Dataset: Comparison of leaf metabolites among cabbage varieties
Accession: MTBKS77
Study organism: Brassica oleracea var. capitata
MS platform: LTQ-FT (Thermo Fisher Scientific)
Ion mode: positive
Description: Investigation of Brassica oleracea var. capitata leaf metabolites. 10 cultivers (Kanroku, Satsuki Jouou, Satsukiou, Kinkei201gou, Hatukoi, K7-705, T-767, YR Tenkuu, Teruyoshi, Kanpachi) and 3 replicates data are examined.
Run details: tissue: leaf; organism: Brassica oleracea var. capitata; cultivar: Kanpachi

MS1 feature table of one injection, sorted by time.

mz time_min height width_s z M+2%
1125.618 44.05 7.5e3 25 - -
1102.768 44.05 6.9e3 42 - -
266.232 44.08 2.8e4 23 - -
694.452 44.08 1.5e4 81 - -
726.391 44.08 9.3e3 38 - -
541.615 44.12 1.4e4 17 - -
468.441 44.15 2.3e4 12 - -
480.157 44.15 2.1e4 151 - -
495.114 44.15 1.9e4 38 - -
377.047 44.15 1.2e4 36 - -
1134.746 44.15 1.1e4 16 - -
469.348 44.15 6.4e3 16 - -
592.501 44.18 2.0e4 80 - -
539.624 44.21 1.5e4 33 - -
379.029 44.21 1.4e4 89 - -
311.995 44.21 8.4e3 35 - -
775.431 44.21 4.7e3 14 - -
1495.821 44.25 1.8e4 129 - -
818.915 44.25 1.6e4 66 - -
782.531 44.25 1.0e4 73 - -
697.481 44.25 9.9e3 19 - -
1119.769 44.25 9.2e3 12 - -
541.281 44.28 3.1e4 14 - -
608.265 44.28 1.0e4 12 - -
739.453 44.28 1.0e4 17 - -
376.051 44.28 8.2e3 83 - -
376.022 44.31 1.7e4 29 - -
378.018 44.31 1.2e4 17 - -
1102.619 44.31 1.1e4 50 - -
235.186 44.31 1.0e4 89 - -
341.251 44.31 1.0e4 12 - -
1121.732 44.38 1.8e4 29 - -
1101.632 44.41 1.5e4 98 - -
266.233 44.44 2.4e4 29 - -
957.624 44.44 1.6e4 16 - -
1123.716 44.47 2.8e4 65 - -
345.282 44.47 1.8e4 44 - -
223.483 44.47 1.0e4 35 - -
1132.739 44.50 3.2e4 357 - -
775.496 44.50 2.0e4 66 - -
702.213 44.50 1.4e4 27 - -
1139.698 44.50 8.5e3 17 - -
541.281 44.54 3.4e4 25 - -
955.560 44.54 1.9e4 68 - -
383.367 44.54 1.7e4 29 - -
555.174 44.54 1.6e4 50 - -
613.472 44.54 1.5e4 46 - -
335.258 44.54 1.4e4 35 - -
1123.532 44.54 6.3e3 12 - -
936.569 44.57 1.4e4 15 - -
657.266 44.57 6.9e3 14 - -
378.018 44.60 1.3e4 31 - -
954.668 44.60 1.1e4 50 - -
715.454 44.60 1.0e4 15 - -
311.995 44.60 9.8e3 25 - -
615.489 44.63 2.5e4 50 - -
595.472 44.63 1.4e4 37 - -
613.505 44.63 1.3e4 60 - -
379.045 44.63 1.3e4 56 - -
633.376 44.63 1.2e4 39 - -
696.468 44.63 8.5e3 17 - -
1124.540 44.63 7.3e3 17 - -
540.623 44.63 6.6e3 14 - -
959.570 44.67 2.9e4 58 - -
493.117 44.67 1.9e4 73 - -
338.342 44.67 1.7e4 8 - -
496.257 44.67 1.1e4 10 - -
565.350 44.73 1.6e4 89 - -
775.520 44.73 1.5e4 43 1 -
975.544 44.73 1.3e4 44 - -
956.564 44.73 1.1e4 29 - -
223.478 44.73 1.1e4 33 - -
613.459 44.76 3.1e4 56 - -
463.130 44.76 2.7e4 103 - -
654.509 44.76 2.3e4 42 - -
727.331 44.76 8.5e3 27 - -
613.494 44.79 2.6e4 52 - -
480.157 44.79 2.2e4 50 - -
892.542 44.79 1.4e4 10 - -
739.455 44.79 1.3e4 19 - -
810.453 44.79 6.8e3 23 - -
309.997 44.83 2.5e4 64 - -
631.397 44.83 1.5e4 60 - -
223.486 44.83 9.0e3 19 - -
267.172 44.86 3.4e4 10 - -
1219.780 44.86 1.0e4 8 - -
954.558 44.89 3.8e4 72 - -
327.271 44.89 2.4e4 52 - -
697.481 44.89 1.1e4 19 - -
266.232 44.92 2.8e4 44 - -
1124.722 44.92 2.0e4 121 - -
1104.705 44.92 1.6e4 68 - -
1279.209 44.92 1.5e4 56 - -
381.026 44.92 5.1e3 17 - -
376.021 44.95 1.3e4 19 - -
341.251 44.95 8.6e3 14 - -
776.523 44.99 1.3e4 19 - -
614.461 44.99 1.1e4 70 - -
938.532 44.99 8.8e3 12 - -
960.574 45.02 1.6e4 13 - -
848.517 45.02 1.1e4 13 - -
937.531 45.02 8.4e3 25 - -
540.928 45.02 7.7e3 54 - -
235.174 45.05 1.5e4 23 - -
671.464 45.05 1.5e4 111 - -
1279.708 45.05 1.2e4 46 - -
253.086 45.05 1.1e4 89 - -
1123.535 45.05 1.1e4 21 - -
614.473 45.05 8.2e3 33 - -
1118.764 45.08 1.3e4 95 1 -
757.524 45.08 1.0e4 42 - -
311.995 45.08 8.5e3 23 - -
378.048 45.08 8.1e3 50 - -
380.038 45.12 2.3e4 37 - -
1119.651 45.12 1.5e4 66 1 -
308.000 45.15 3.1e4 25 - -
327.271 45.15 2.4e4 25 - -
654.510 45.15 1.3e4 10 - -
759.481 45.15 1.2e4 19 - -
382.029 45.18 3.2e4 72 - -
723.460 45.18 1.2e4 53 - -
1102.619 45.18 1.1e4 33 - -
716.459 45.21 8.8e3 25 - -
610.306 45.21 7.5e3 23 - -
539.620 45.24 1.2e4 19 - -
664.463 45.24 1.0e4 19 - -
389.112 45.28 8.8e3 28 - -
308.000 45.31 3.3e4 12 - -
810.956 45.31 8.8e3 54 - -
493.117 45.34 1.9e4 53 - -
1139.574 45.34 1.2e4 45 - -
595.472 45.34 1.1e4 31 - -
540.632 45.34 6.2e3 17 - -
818.914 45.37 1.7e4 33 - -
378.018 45.37 1.4e4 33 - -
716.534 45.37 1.3e4 65 - -
760.463 45.37 1.2e4 15 - -
779.568 45.37 1.2e4 57 - -
707.435 45.37 8.4e3 14 - -
381.026 45.37 7.0e3 17 - -
309.997 45.41 1.9e4 12 - -
726.344 45.41 1.0e4 37 - -
782.530 45.41 6.3e3 14 - -
223.482 45.44 1.1e4 79 - -
811.903 45.44 8.1e3 18 - -
1142.660 45.47 1.2e4 10 - -
383.367 45.47 9.8e3 27 - -
343.266 45.47 8.4e3 12 - -
727.395 45.47 6.7e3 16 - -
381.041 45.47 5.1e3 18 - -
1123.716 45.50 3.1e4 20 - -
327.271 45.50 2.3e4 12 - -
379.043 45.50 1.3e4 22 - -
1134.747 45.50 1.1e4 16 - -
554.158 45.50 6.0e3 14 - -
717.571 45.54 4.7e4 68 1 -
378.019 45.54 1.6e4 8 - -
726.377 45.54 1.4e4 33 - -
540.621 45.54 1.2e4 56 - -
733.465 45.54 1.0e4 16 - -
565.350 45.54 9.5e3 29 - -
1118.797 45.54 9.3e3 53 - -
266.232 45.57 3.2e4 12 - -
617.514 45.57 2.4e4 71 - -
717.536 45.57 8.6e3 44 - -
727.349 45.57 7.8e3 22 - -
224.186 45.57 7.1e3 26 - -
551.351 45.60 2.5e4 10 - -
958.647 45.60 2.2e4 69 - -
327.271 45.60 1.8e4 12 - -
235.186 45.60 1.2e4 42 - -
828.511 45.64 2.1e4 10 - -
1219.779 45.64 1.4e4 25 - -
716.553 45.64 1.0e4 52 - -
1119.770 45.64 9.0e3 10 - -
712.427 45.67 1.3e4 8 - -
1120.645 45.67 5.7e3 22 - -
740.523 45.73 1.5e4 49 - -
810.939 45.73 1.4e4 72 - -
541.281 45.77 3.6e4 81 - -
308.000 45.77 3.1e4 29 - -
818.413 45.77 1.7e4 72 - -
376.022 45.77 1.5e4 25 - -
756.517 45.77 1.1e4 120 - -
311.994 45.77 9.1e3 54 - -
851.552 45.77 6.7e3 11 - -
757.558 45.80 3.4e4 129 - -
382.029 45.80 2.8e4 10 - -
309.997 45.80 2.4e4 27 - -
551.853 45.80 2.1e4 162 - -
834.522 45.80 1.6e4 17 - -
1101.632 45.80 1.5e4 22 - -
377.048 45.80 8.5e3 19 - -
726.300 45.80 8.3e3 21 - -
235.165 45.83 1.1e4 79 - -
1102.619 45.86 9.1e3 25 - -
1123.716 45.89 2.9e4 22 - -
631.397 45.93 1.1e4 26 - -
811.902 45.93 1.1e4 21 - -
1139.574 45.93 1.1e4 72 - -
612.289 45.93 1.1e4 13 - -
757.518 45.93 7.4e3 28 - -
327.271 45.99 2.3e4 26 - -
1065.639 45.99 1.4e4 19 - -
1125.608 45.99 1.3e4 72 - -
810.455 45.99 8.2e3 107 - -
497.111 45.99 7.4e3 17 - -
1118.764 46.02 1.3e4 17 - -
463.130 46.08 1.8e4 63 - -
853.495 46.08 1.7e4 27 - -
733.464 46.08 1.1e4 53 - -
376.052 46.08 8.4e3 37 - -
726.442 46.08 7.1e3 15 - -
554.157 46.08 6.7e3 15 - -
379.047 46.11 1.1e4 35 - -
469.364 46.11 5.8e3 13 - -
266.232 46.14 2.7e4 47 - -
1119.657 46.14 1.2e4 39 - -
742.475 46.14 1.2e4 32 - -
609.238 46.17 1.3e4 36 - -
726.345 46.20 1.3e4 11 - -
565.350 46.20 8.9e3 20 - -
381.035 46.23 4.1e4 24 1 -
758.560 46.23 1.2e4 33 - -
710.475 46.23 9.3e3 24 - -
382.029 46.27 3.9e4 50 - -
723.460 46.27 1.2e4 41 - -
725.475 46.27 9.8e3 37 - -
389.112 46.27 7.6e3 13 - -
888.533 46.30 1.8e4 28 - -
376.022 46.30 1.6e4 13 - -
1101.631 46.30 1.3e4 22 - -
223.484 46.30 1.1e4 28 - -
1142.658 46.30 1.0e4 20 - -
715.455 46.30 9.4e3 15 - -
959.571 46.30 6.6e3 13 - -
469.353 46.33 3.7e4 141 - -
641.270 46.33 1.2e4 16 - -
1100.717 46.33 9.7e3 18 - -
493.117 46.36 2.2e4 44 - -
378.018 46.36 9.4e3 19 - -
327.271 46.39 3.2e4 26 - -
1219.780 46.39 1.7e4 31 - -
223.480 46.39 8.8e3 29 - -
1104.702 46.39 7.6e3 26 - -
470.357 46.42 1.9e4 142 - -
338.341 46.42 1.7e4 29 - -
707.431 46.42 8.8e3 58 - -
540.928 46.42 8.2e3 17 - -
1133.743 46.45 2.4e4 236 - -
1495.824 46.45 1.7e4 55 - -
900.532 46.45 1.5e4 9 - -
759.481 46.45 1.3e4 52 - -
612.290 46.45 1.2e4 35 - -
610.273 46.48 1.5e4 26 - -
727.329 46.48 1.2e4 105 - -
309.997 46.51 2.6e4 35 - -
269.808 46.51 1.2e4 28 - -
697.480 46.51 9.7e3 17 - -
308.000 46.64 3.5e4 81 - -
621.271 46.64 9.7e3 26 - -
1124.539 46.64 6.8e3 13 - -
715.455 46.67 9.9e3 26 - -
380.038 46.70 2.7e4 17 - -
269.814 46.70 1.1e4 15 - -
541.615 46.70 1.1e4 42 - -
756.539 46.70 1.1e4 41 - -
1100.714 46.70 1.0e4 18 - -
1101.769 46.70 8.8e3 19 - -
1101.616 46.73 1.3e4 59 - -
391.285 46.76 6.8e3 9 - -
1104.705 46.79 1.5e4 42 - -
397.383 46.79 1.1e4 33 - -
382.029 46.82 2.8e4 15 - -
266.232 46.82 2.6e4 35 - -
812.416 46.82 1.1e4 19 - -
235.185 46.82 1.0e4 29 - -
327.271 46.85 2.4e4 28 - -
810.939 46.85 8.9e3 46 - -
537.149 46.88 2.0e4 84 - -
376.022 46.88 1.8e4 22 - -
378.018 46.88 1.6e4 13 - -
376.051 46.88 8.4e3 28 - -
555.175 46.91 2.8e4 86 - -
309.997 46.91 2.6e4 27 - -
539.621 46.91 2.1e4 24 1 -
726.443 46.91 1.6e4 9 - -
541.281 46.94 2.4e4 29 - -
1123.535 46.94 1.3e4 33 - -
235.165 46.94 1.2e4 65 - -
723.461 46.94 8.4e3 29 - -
1125.759 46.94 8.0e3 40 - -
758.469 46.97 1.6e4 13 - -
345.281 46.97 1.5e4 22 - -
554.156 46.97 9.0e3 27 - -
641.270 47.03 1.7e4 40 - -
811.920 47.07 2.4e4 131 - -
726.345 47.07 1.8e4 33 - -
338.342 47.07 1.7e4 15 - -
266.232 47.10 1.9e4 20 - -
235.165 47.10 1.6e4 32 - -
377.046 47.13 1.2e4 13 - -
1134.746 47.13 1.0e4 9 - -
726.497 47.13 6.9e3 14 - -
223.483 47.16 1.3e4 15 - -
1123.716 47.19 3.1e4 38 - -
379.044 47.19 1.5e4 7 - -
495.114 47.22 2.9e4 96 - -
740.522 47.22 8.6e3 27 - -
954.615 47.22 5.8e3 11 - -
811.904 47.25 1.3e4 22 - -
338.342 47.25 1.2e4 36 - -
610.306 47.28 9.6e3 68 - -
540.927 47.28 6.9e3 20 - -
609.270 47.34 3.6e4 93 - -
309.997 47.34 2.7e4 16 - -
539.625 47.34 1.3e4 18 - -
556.173 47.37 1.8e4 175 - -
1125.609 47.37 1.3e4 39 - -
715.455 47.37 1.3e4 50 - -
811.877 47.37 6.9e3 40 - -
810.900 47.40 3.8e4 41 - -
834.521 47.40 1.5e4 11 - -
710.475 47.40 1.5e4 21 - -
382.029 47.43 3.1e4 36 - -
540.593 47.43 9.3e3 39 - -
810.456 47.43 8.8e3 9 - -
1124.539 47.43 8.5e3 14 - -
345.282 47.46 1.7e4 25 - -
235.185 47.46 1.1e4 23 - -
266.232 47.49 1.6e4 11 - -
1118.649 47.49 1.3e4 22 - -
378.018 47.49 1.3e4 34 - -
309.997 47.52 3.0e4 21 - -
463.130 47.52 1.7e4 32 - -
249.206 47.52 1.5e4 47 - -
595.471 47.52 1.3e4 65 - -
696.444 47.52 1.3e4 11 - -
1139.695 47.52 9.8e3 18 - -
693.415 47.52 5.4e3 9 - -
380.038 47.55 2.4e4 27 - -
580.369 47.55 1.1e4 30 - -
725.438 47.55 7.3e3 27 - -
308.000 47.57 3.0e4 9 - -
266.232 47.57 1.7e4 7 - -
703.213 47.57 1.1e4 13 - -
391.284 47.57 1.1e4 23 - -
733.466 47.61 1.3e4 11 - -
695.465 47.61 1.2e4 9 - -
1122.642 47.61 9.4e3 36 - -
235.165 47.64 1.5e4 7 - -
740.522 47.64 8.7e3 11 - -
524.371 47.67 1.3e4 11 - -
856.543 47.67 1.2e4 25 - -
1101.613 47.67 9.2e3 27 - -
628.170 47.67 6.1e3 22 - -
327.271 47.70 3.1e4 58 - -
1118.762 47.70 1.1e4 27 - -
723.460 47.70 8.6e3 29 - -
714.507 47.73 2.2e4 64 - -
235.165 47.73 1.7e4 7 - -
634.452 47.73 1.3e4 12 - -
493.117 47.75 2.8e4 100 - -
726.377 47.75 1.6e4 18 - -
376.022 47.75 1.5e4 11 - -
671.464 47.78 1.3e4 58 - -
378.018 47.78 1.3e4 21 - -
663.453 47.78 1.1e4 16 - -
740.459 47.78 1.0e4 14 - -
1118.796 47.78 6.2e3 20 - -
596.392 47.81 2.1e4 69 - -
381.030 47.81 6.6e3 20 - -
698.448 47.84 2.9e4 18 1 -
850.545 47.84 1.4e4 111 - -
359.749 47.84 1.1e4 14 - -
759.482 47.84 1.0e4 12 - -
776.232 47.84 8.4e3 13 - -
663.410 47.87 1.3e4 20 - -
630.190 47.87 1.2e4 31 - -
480.157 47.87 8.2e3 20 - -
579.366 47.90 3.0e4 104 - -
345.282 47.90 1.6e4 52 - -
610.306 47.90 6.7e3 18 - -
308.000 47.93 2.8e4 24 - -
810.939 47.93 1.2e4 101 - -
715.511 47.93 8.5e3 11 - -
541.281 47.96 2.9e4 58 - -
266.232 47.96 1.9e4 18 - -
223.482 47.96 1.1e4 15 - -
760.593 47.99 1.9e4 18 - -
1101.614 47.99 1.7e4 68 1 -
716.458 47.99 8.8e3 22 - -
1127.691 47.99 7.8e3 22 - -
554.155 47.99 7.6e3 15 - -
540.927 47.99 6.6e3 15 - -
377.046 48.02 1.4e4 22 - -
696.445 48.02 1.2e4 22 - -
726.500 48.02 8.3e3 15 - -
1124.722 48.06 2.7e4 145 - -
235.165 48.06 1.8e4 22 - -
